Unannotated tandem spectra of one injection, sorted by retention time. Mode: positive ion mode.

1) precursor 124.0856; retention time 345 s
Very strong (50-100%): 124.086
Strong (15-50%): 88.023
Medium (4-15%): 82.064	84.958	85.048	99.026	100.034	109.037

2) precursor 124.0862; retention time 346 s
Very strong (50-100%): 124.084
Strong (15-50%): 88.022	99.028
Medium (4-15%): 83.060	86.021	97.027	118.033

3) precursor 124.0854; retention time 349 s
Very strong (50-100%): 124.086
Strong (15-50%): 84.083	88.023	97.032
Medium (4-15%): 84.055	100.086	100.122

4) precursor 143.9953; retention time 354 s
Very strong (50-100%): 88.022
Strong (15-50%): 79.017
Medium (4-15%): 84.958	85.036	109.037	111.037
Weak (0-4%): 133.975

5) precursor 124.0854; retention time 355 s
Very strong (50-100%): 124.086
Medium (4-15%): 82.055	82.943	88.023	90.020	90.029	100.031	100.101

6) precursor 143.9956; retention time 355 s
Very strong (50-100%): 88.021	97.027
Strong (15-50%): 79.018	91.023	100.032
Medium (4-15%): 83.083	84.942	84.960	104.045	111.040	125.977	143.996

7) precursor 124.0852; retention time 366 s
Very strong (50-100%): 124.086
Strong (15-50%): 88.020	97.029
Medium (4-15%): 83.059	84.057	91.027	100.032	109.035

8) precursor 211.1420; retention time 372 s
Very strong (50-100%): 211.143
Strong (15-50%): 98.059	125.984	138.131
Medium (4-15%): 86.092	88.953	101.042	110.971	130.928	135.051	136.004	143.993	171.122	172.083	178.037	183.151

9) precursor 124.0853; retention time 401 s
Very strong (50-100%): 124.085
Medium (4-15%): 79.018	83.047	84.043	84.961	109.033

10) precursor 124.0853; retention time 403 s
Very strong (50-100%): 124.086
Medium (4-15%): 83.062	84.041	90.020	97.025	100.030	109.043

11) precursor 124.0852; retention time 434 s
Very strong (50-100%): 124.084
Strong (15-50%): 83.059
Medium (4-15%): 79.014	81.070	107.058

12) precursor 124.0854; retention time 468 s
Very strong (50-100%): 124.086
Strong (15-50%): 83.060

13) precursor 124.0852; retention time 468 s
Very strong (50-100%): 124.086
Medium (4-15%): 83.058	107.078

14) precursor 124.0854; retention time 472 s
Very strong (50-100%): 124.086
Weak (0-4%): 79.052	107.057

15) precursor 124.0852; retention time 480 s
Very strong (50-100%): 124.084
Medium (4-15%): 84.043	84.073	107.065

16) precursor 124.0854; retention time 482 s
Very strong (50-100%): 124.086
Medium (4-15%): 83.060
Weak (0-4%): 108.067

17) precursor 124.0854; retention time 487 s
Very strong (50-100%): 124.086
Medium (4-15%): 82.050
Weak (0-4%): 83.058	107.060

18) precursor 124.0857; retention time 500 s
Very strong (50-100%): 124.085
Weak (0-4%): 83.059	106.063

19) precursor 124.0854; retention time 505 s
Very strong (50-100%): 124.085
Weak (0-4%): 107.061

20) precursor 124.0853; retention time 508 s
Very strong (50-100%): 124.085
Medium (4-15%): 83.055
Weak (0-4%): 82.064	84.055	107.062

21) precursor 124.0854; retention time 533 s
Very strong (50-100%): 124.085
Weak (0-4%): 107.042

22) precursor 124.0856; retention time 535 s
Very strong (50-100%): 124.085
Weak (0-4%): 82.049	83.057	97.073	107.057

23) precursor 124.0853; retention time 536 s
Very strong (50-100%): 124.086
Weak (0-4%): 82.955	82.990	83.061

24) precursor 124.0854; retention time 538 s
Very strong (50-100%): 124.086
Weak (0-4%): 83.058	84.052

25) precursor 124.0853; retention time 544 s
Very strong (50-100%): 124.085
Medium (4-15%): 83.058	108.063
Weak (0-4%): 84.045

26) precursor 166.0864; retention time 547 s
Very strong (50-100%): 120.078	166.089
Strong (15-50%): 124.084
Medium (4-15%): 84.043	103.049	119.063	121.081	124.036	125.065	125.083	126.077	138.067	149.087	151.008
Weak (0-4%): 132.941

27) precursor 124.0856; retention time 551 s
Very strong (50-100%): 124.085
Medium (4-15%): 83.057
Weak (0-4%): 107.055

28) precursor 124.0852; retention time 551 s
Very strong (50-100%): 124.085
Weak (0-4%): 83.057	107.057

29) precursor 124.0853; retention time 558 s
Very strong (50-100%): 124.085
Medium (4-15%): 80.048	83.057
Weak (0-4%): 100.014	107.058

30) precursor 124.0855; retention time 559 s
Very strong (50-100%): 124.085
Weak (0-4%): 83.059	106.063

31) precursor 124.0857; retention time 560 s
Very strong (50-100%): 124.086
Weak (0-4%): 83.058

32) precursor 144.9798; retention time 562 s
Very strong (50-100%): 121.964
Strong (15-50%): 144.982
Medium (4-15%): 84.043	85.038	104.032	123.913	123.964	131.960	132.961	133.947
Weak (0-4%): 122.960

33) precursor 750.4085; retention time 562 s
Very strong (50-100%): 709.377
Strong (15-50%): 710.381	711.375
Medium (4-15%): 219.086	271.076	272.082	317.029	331.140	332.149	471.151	473.154	489.167	693.351	694.342	712.382	713.390
Weak (0-4%): 173.125	191.150	332.081	333.052	695.334	696.733

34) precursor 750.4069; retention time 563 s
Very strong (50-100%): 709.380
Strong (15-50%): 710.380	711.379	712.376
Medium (4-15%): 147.115	219.093	317.034	331.150	333.063	693.350	694.368	695.343
Weak (0-4%): 175.110	191.143	387.205	409.207	471.163	489.186	653.304	694.324	696.352	713.390

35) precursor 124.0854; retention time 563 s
Very strong (50-100%): 124.084
Medium (4-15%): 123.091
Weak (0-4%): 124.034	124.272

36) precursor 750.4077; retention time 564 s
Very strong (50-100%): 709.382
Strong (15-50%): 710.387	711.383
Medium (4-15%): 219.091	693.347	694.349	709.311	712.383
Weak (0-4%): 175.109	221.070	277.002	331.146	471.154	631.438	695.331	709.465	713.388

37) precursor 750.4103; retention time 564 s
Very strong (50-100%): 709.380
Strong (15-50%): 693.347	710.386	711.382	712.384
Medium (4-15%): 147.114	219.093	299.026	331.146	505.191	694.345	695.343
Weak (0-4%): 189.045	203.061	237.034	237.103	315.054	351.077	433.120	471.152	472.160	473.168

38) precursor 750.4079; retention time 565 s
Very strong (50-100%): 709.383
Strong (15-50%): 693.345	710.382	711.381
Medium (4-15%): 191.143	219.093	331.146	387.214	695.340	696.355	712.382	713.385
Weak (0-4%): 237.105	271.068	317.031	332.147	371.183	451.132	473.163	474.169	489.168	694.354

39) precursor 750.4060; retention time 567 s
Very strong (50-100%): 709.379	710.381
Strong (15-50%): 711.376	712.378
Medium (4-15%): 219.091	331.144	471.147	693.347	694.345	695.350
Weak (0-4%): 148.121	299.024	317.035	319.030	409.223	431.117	449.136	472.157	474.149	487.176	505.199	631.436

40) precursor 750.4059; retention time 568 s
Very strong (50-100%): 709.380
Strong (15-50%): 693.344	710.383	711.379
Medium (4-15%): 219.096	237.103	271.071	319.040	331.143	678.312	694.353	695.348	711.446	712.375
Weak (0-4%): 147.112	247.149	317.036	409.235	433.122	521.223	708.732	713.382

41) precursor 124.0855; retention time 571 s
Very strong (50-100%): 124.087
Weak (0-4%): 83.060

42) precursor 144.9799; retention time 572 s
Very strong (50-100%): 121.964
Strong (15-50%): 131.956	144.983
Medium (4-15%): 85.034	133.952

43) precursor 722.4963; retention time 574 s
Very strong (50-100%): 685.438
Strong (15-50%): 663.457	686.442
Medium (4-15%): 439.205	495.267	496.270	664.459
Weak (0-4%): 327.077	383.138	551.326	607.393	687.439

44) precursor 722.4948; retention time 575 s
Very strong (50-100%): 685.437
Strong (15-50%): 663.455	686.443
Medium (4-15%): 327.081	439.204	495.265	607.394	664.459
Weak (0-4%): 383.151	496.271	551.342	608.400	687.443

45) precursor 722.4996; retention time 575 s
Very strong (50-100%): 685.439
Strong (15-50%): 686.444
Medium (4-15%): 251.051	439.202	495.269	607.390	663.461	664.458
Weak (0-4%): 328.084	383.134	440.200	496.276	551.322	587.560

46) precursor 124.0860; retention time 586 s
Very strong (50-100%): 124.087
Medium (4-15%): 123.075	123.092

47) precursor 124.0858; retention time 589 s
Very strong (50-100%): 124.087
Medium (4-15%): 83.060

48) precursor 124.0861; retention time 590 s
Very strong (50-100%): 124.086
Weak (0-4%): 83.048

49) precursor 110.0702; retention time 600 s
Very strong (50-100%): 110.071
Medium (4-15%): 77.998	87.004	93.044	94.062	95.014
Weak (0-4%): 91.053

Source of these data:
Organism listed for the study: Homo sapiens
Acquired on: maXis
Preparation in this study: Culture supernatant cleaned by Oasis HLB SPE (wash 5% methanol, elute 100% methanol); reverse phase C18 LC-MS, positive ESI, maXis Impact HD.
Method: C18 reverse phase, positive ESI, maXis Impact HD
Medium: reinforced clostridial medium
Setting: anaerobic
Extract: SPE, 100% methanol elution
Material: culture supernatant
Project: HMP cultures full set
Keywords: bacteria, cultures, gut
